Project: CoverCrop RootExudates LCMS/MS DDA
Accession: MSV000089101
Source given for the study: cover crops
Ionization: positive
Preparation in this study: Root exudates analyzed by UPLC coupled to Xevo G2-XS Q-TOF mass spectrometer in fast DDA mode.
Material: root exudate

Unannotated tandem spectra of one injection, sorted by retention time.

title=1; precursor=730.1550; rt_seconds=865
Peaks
129.0947(40)
278.1753(37)
292.1876(44)
494.4083(32)
525.3519(29)
540.3450(44)
573.5311(34)
597.2753(60)
659.5289(100)
730.1600(37)
$$$$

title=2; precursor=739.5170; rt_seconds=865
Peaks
115.0770(23)
270.2326(33)
366.6734(31)
415.2618(26)
467.3764(25)
509.4338(24)
590.0669(71)
619.3907(22)
698.4648(22)
699.0012(100)
$$$$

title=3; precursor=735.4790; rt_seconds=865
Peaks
146.1083(57)
255.2272(52)
325.3072(62)
389.2475(50)
406.7737(64)
419.3135(64)
446.7609(50)
504.3151(100)
695.5129(67)
726.4790(50)
$$$$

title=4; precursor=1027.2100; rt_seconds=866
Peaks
441.8889(5)
623.8914(8)
707.1483(5)
754.7413(5)
873.9318(4)
897.7458(3)
982.0550(3)
998.1730(3)
1027.2101(100)
$$$$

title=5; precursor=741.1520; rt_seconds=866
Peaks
221.0221(84)
261.2491(87)
263.1975(100)
345.1820(65)
459.7936(74)
487.3096(77)
657.1974(77)
660.9674(94)
665.5817(71)
695.5178(90)
$$$$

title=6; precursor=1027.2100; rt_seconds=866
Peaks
231.1554(5)
534.1376(5)
667.7838(5)
681.0050(7)
711.7079(5)
876.5479(5)
933.1923(5)
995.1952(6)
1009.6451(6)
1027.2068(100)
$$$$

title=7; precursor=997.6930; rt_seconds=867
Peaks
124.1219(5)
267.0258(6)
268.1213(5)
343.1813(7)
370.3834(5)
649.4705(5)
779.5079(5)
885.8475(6)
939.7498(6)
997.7068(100)
$$$$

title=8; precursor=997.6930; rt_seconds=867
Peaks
529.4500(6)
623.3868(5)
636.7683(6)
654.0488(6)
778.0349(5)
873.5985(5)
874.4520(8)
953.6566(7)
957.8555(21)
997.6810(100)
$$$$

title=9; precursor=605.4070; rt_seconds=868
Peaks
124.1044(21)
281.1307(21)
408.2590(27)
505.1297(32)
507.9185(19)
525.0275(16)
545.4525(17)
559.4633(26)
568.4871(20)
605.3988(100)
$$$$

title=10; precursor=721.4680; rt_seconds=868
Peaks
71.0890(62)
214.1432(64)
373.2256(56)
589.3837(54)
621.0647(54)
621.4345(62)
625.2570(62)
657.3735(74)
685.5103(64)
693.1378(100)
$$$$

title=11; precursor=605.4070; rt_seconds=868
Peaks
117.0910(46)
175.1349(59)
207.9544(51)
370.1247(80)
419.2081(64)
437.2191(46)
437.2327(100)
446.9245(51)
495.2560(51)
495.9378(51)
$$$$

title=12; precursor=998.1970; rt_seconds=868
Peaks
564.3776(5)
587.2290(5)
682.9296(5)
686.4957(4)
819.8179(5)
835.0082(6)
856.8364(5)
864.2553(19)
916.9871(5)
998.1851(100)
$$$$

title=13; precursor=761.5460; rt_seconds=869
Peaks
90.0934(50)
172.0985(47)
281.0530(47)
375.2139(100)
383.0948(50)
693.4962(63)
742.8995(50)
$$$$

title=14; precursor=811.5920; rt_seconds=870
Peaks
115.0780(8)
233.1708(7)
351.8619(14)
452.2713(6)
455.3207(6)
695.4308(8)
715.1376(8)
734.4982(36)
755.8306(7)
811.5952(100)
$$$$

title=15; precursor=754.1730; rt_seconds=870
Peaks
186.1216(42)
410.2472(54)
414.2731(60)
417.2541(46)
512.3460(62)
630.4406(50)
671.9020(46)
707.9716(62)
709.5483(100)
709.6375(78)
$$$$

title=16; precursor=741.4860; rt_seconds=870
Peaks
281.0745(21)
329.1606(13)
467.3805(11)
478.7508(9)
625.6161(26)
644.4958(18)
658.9610(9)
713.4441(15)
713.5563(12)
741.4955(100)
$$$$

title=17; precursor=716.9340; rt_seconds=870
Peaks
175.1316(26)
207.2101(24)
282.2559(21)
314.2188(100)
365.3388(34)
369.1651(24)
553.0107(30)
588.9681(27)
661.4642(32)
673.2227(29)
$$$$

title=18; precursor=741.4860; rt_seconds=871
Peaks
71.9909(46)
133.0920(52)
276.1775(48)
282.0720(58)
282.9244(48)
468.3791(73)
495.3318(100)
509.0877(48)
634.4309(60)
640.9465(60)
$$$$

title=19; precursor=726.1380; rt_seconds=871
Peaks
389.2709(26)
404.3167(14)
437.2182(13)
469.3525(14)
491.3631(20)
513.4248(17)
685.3929(29)
685.4398(100)
688.6124(31)
707.1288(13)
$$$$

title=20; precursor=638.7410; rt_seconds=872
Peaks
185.1242(28)
275.1346(13)
294.2849(10)
451.1566(12)
539.1429(11)
593.5796(14)
622.9391(11)
638.7501(100)
$$$$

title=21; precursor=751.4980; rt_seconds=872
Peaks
213.1613(98)
228.2013(32)
233.1592(33)
273.1844(32)
414.2419(32)
568.8829(40)
634.4884(100)
707.5130(33)
711.6906(40)
746.4932(42)
$$$$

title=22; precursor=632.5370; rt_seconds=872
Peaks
293.2831(25)
343.1267(32)
366.3350(36)
412.3289(24)
446.4171(37)
525.5977(73)
550.9396(24)
590.3809(28)
599.5702(25)
632.5318(100)
$$$$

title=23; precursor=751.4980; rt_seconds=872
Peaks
127.0890(3)
351.3011(3)
445.2948(7)
517.1302(3)
597.8757(3)
639.1800(4)
640.5310(3)
671.3424(7)
716.5098(3)
751.5038(100)
$$$$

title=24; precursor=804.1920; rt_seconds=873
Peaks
478.0177(15)
587.3705(16)
621.4230(14)
621.5112(21)
687.8069(19)
725.4649(12)
754.9999(52)
763.5023(15)
781.1668(22)
804.2015(100)
$$$$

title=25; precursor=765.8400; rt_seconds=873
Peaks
228.2131(6)
455.8044(8)
569.3854(15)
594.1821(22)
598.3353(7)
619.3893(6)
638.4201(7)
724.1522(8)
724.5058(28)
765.8353(100)
$$$$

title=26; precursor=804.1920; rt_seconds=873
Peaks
185.1171(9)
320.1432(4)
354.2241(4)
426.8976(11)
670.5029(5)
725.2823(5)
745.4857(9)
758.3719(5)
804.1961(100)
$$$$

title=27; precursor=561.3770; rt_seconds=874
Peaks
100.1147(59)
151.1022(43)
287.0886(100)
311.2223(45)
439.8196(45)
459.3016(98)
494.3160(45)
525.4496(49)
543.3165(55)
$$$$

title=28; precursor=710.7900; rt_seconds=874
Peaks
203.0680(6)
279.3148(7)
347.2200(5)
399.3376(7)
489.3012(7)
608.5106(6)
609.4124(16)
621.5689(7)
710.7936(100)
$$$$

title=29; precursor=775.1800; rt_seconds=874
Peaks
99.0769(5)
185.2330(6)
353.2223(5)
566.3610(8)
630.4810(6)
639.0956(4)
643.9271(5)
728.0205(4)
729.5071(5)
775.1865(100)
$$$$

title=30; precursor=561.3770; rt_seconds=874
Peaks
127.1125(35)
206.0861(44)
272.1300(44)
273.9965(35)
303.0804(52)
437.8721(74)
439.8069(44)
519.5074(100)
551.4693(39)
551.9311(55)
$$$$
